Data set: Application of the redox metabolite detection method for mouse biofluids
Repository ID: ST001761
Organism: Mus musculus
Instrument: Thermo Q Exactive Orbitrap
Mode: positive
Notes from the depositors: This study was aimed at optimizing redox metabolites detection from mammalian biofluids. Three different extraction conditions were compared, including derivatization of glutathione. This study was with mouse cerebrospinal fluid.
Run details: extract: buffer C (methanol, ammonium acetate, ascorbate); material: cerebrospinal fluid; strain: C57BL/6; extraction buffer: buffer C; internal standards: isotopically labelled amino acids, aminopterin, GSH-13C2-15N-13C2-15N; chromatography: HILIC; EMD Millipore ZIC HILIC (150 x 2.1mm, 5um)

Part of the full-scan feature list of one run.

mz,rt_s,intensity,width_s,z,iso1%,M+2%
125.038,980,2.9e4,15,-,-,-
126.091,980,2.5e4,115,-,-,-
140.107,982,2.1e4,56,-,-,-
156.077,982,1.9e4,30,-,-,-
139.018,983,1.0e5,14,-,-,-
214.180,983,2.2e4,154,-,-,-
190.050,983,2.0e4,65,-,-,-
620.435,985,2.3e4,32,-,-,-
139.087,985,1.8e4,50,-,-,-
125.060,986,1.7e4,38,-,-,-
476.198,988,1.7e4,30,-,-,-
372.065,989,2.1e4,33,-,-,-
221.003,989,2.1e4,32,-,-,-
143.154,989,2.1e4,39,-,-,-
215.973,989,1.8e4,21,-,-,-
278.268,989,1.8e4,29,-,-,-
557.246,991,2.1e4,27,-,-,-
125.038,991,2.0e4,33,-,-,-
114.066,991,2.0e4,9,-,-,-
214.032,991,2.0e4,11,-,-,-
203.103,991,1.9e4,26,-,-,-
159.100,991,1.7e4,18,-,-,-
129.066,992,2.4e4,140,-,-,-
204.087,992,1.9e4,33,-,-,-
161.132,992,1.8e4,15,-,-,-
129.102,994,2.0e4,9,-,-,-
316.188,995,2.4e4,131,-,-,-
413.884,995,2.2e4,63,-,-,-
98.984,997,3.5e4,18,-,-,-
373.945,998,1.7e4,23,-,-,-
177.112,1000,1.9e4,11,-,-,-
220.199,1000,1.7e4,39,-,-,-
199.133,1000,1.7e4,47,-,-,-
96.957,1001,6.7e4,361,-,-,-
452.880,1001,3.5e4,72,-,-,-
158.118,1001,2.4e4,192,-,-,-
235.154,1001,1.8e4,86,-,-,-
238.180,1001,1.7e4,17,-,-,-
332.005,1003,2.3e4,184,-,-,-
182.009,1003,1.9e4,104,-,-,-
164.107,1003,1.7e4,44,-,-,-
139.018,1004,1.1e5,27,-,-,-
191.128,1004,2.3e4,30,-,-,-
117.102,1004,2.2e4,17,-,-,-
664.461,1004,1.9e4,9,-,-,-
140.118,1004,1.7e4,21,-,-,-
334.960,1004,1.7e4,26,-,-,-
182.165,1006,1.1e5,149,-,-,-
147.076,1006,4.6e4,23,-,-,-
203.183,1006,3.0e4,154,-,-,-
118.086,1006,2.9e4,225,-,-,-
202.069,1006,2.3e4,39,-,-,-
133.101,1006,1.8e4,107,-,-,-
185.184,1006,1.8e4,9,-,-,-
153.066,1007,2.0e4,38,-,-,-
832.238,1009,1.7e4,36,-,-,-
166.097,1010,1.9e4,121,-,-,-
137.071,1010,1.9e4,86,-,-,-
299.956,1010,1.8e4,11,-,-,-
214.091,1012,3.6e4,81,-,-,-
685.201,1012,2.7e4,53,-,-,-
250.051,1012,2.5e4,38,-,-,-
108.081,1012,2.0e4,12,-,-,-
339.263,1013,8.6e4,149,1,32,-
284.196,1013,5.7e4,83,-,-,-
352.937,1013,2.0e4,15,-,-,-
74.098,1013,1.8e4,20,-,-,-
326.146,1013,1.8e4,47,-,-,-
221.138,1013,1.7e4,23,-,-,-
125.037,1015,2.4e4,20,-,-,-
170.117,1015,2.2e4,72,-,-,-
173.165,1015,1.7e4,32,-,-,-
488.357,1015,1.7e4,45,-,-,-
277.957,1016,2.0e4,42,-,-,-
476.198,1016,1.8e4,11,-,-,-
124.097,1016,1.7e4,12,-,-,-
412.850,1018,1.9e4,75,-,-,-
453.875,1018,1.8e4,33,-,-,-
375.937,1019,6.9e4,247,-,-,-
98.984,1019,3.8e4,23,-,-,-
390.877,1019,2.0e4,122,-,-,-
405.299,1019,1.8e4,48,-,-,-
298.922,1019,1.7e4,20,-,-,-
664.461,1021,1.9e4,21,-,-,-
211.200,1021,1.9e4,87,-,-,-
252.159,1021,1.7e4,23,-,-,-
165.091,1021,1.7e4,62,-,-,-
416.373,1022,2.5e4,84,-,-,-
143.154,1022,2.1e4,128,-,-,-
230.175,1022,1.9e4,15,-,-,-
187.096,1022,1.8e4,6,-,-,-
212.164,1022,1.8e4,24,-,-,-
99.055,1022,1.7e4,21,-,-,-
312.899,1024,2.6e4,131,-,-,-
227.200,1024,1.8e4,26,-,-,-
166.071,1024,1.7e4,15,-,-,-
544.456,1027,2.2e4,14,-,-,-
288.195,1027,2.1e4,20,-,-,-
138.066,1027,1.7e4,12,-,-,-
251.046,1028,2.3e4,89,-,-,-
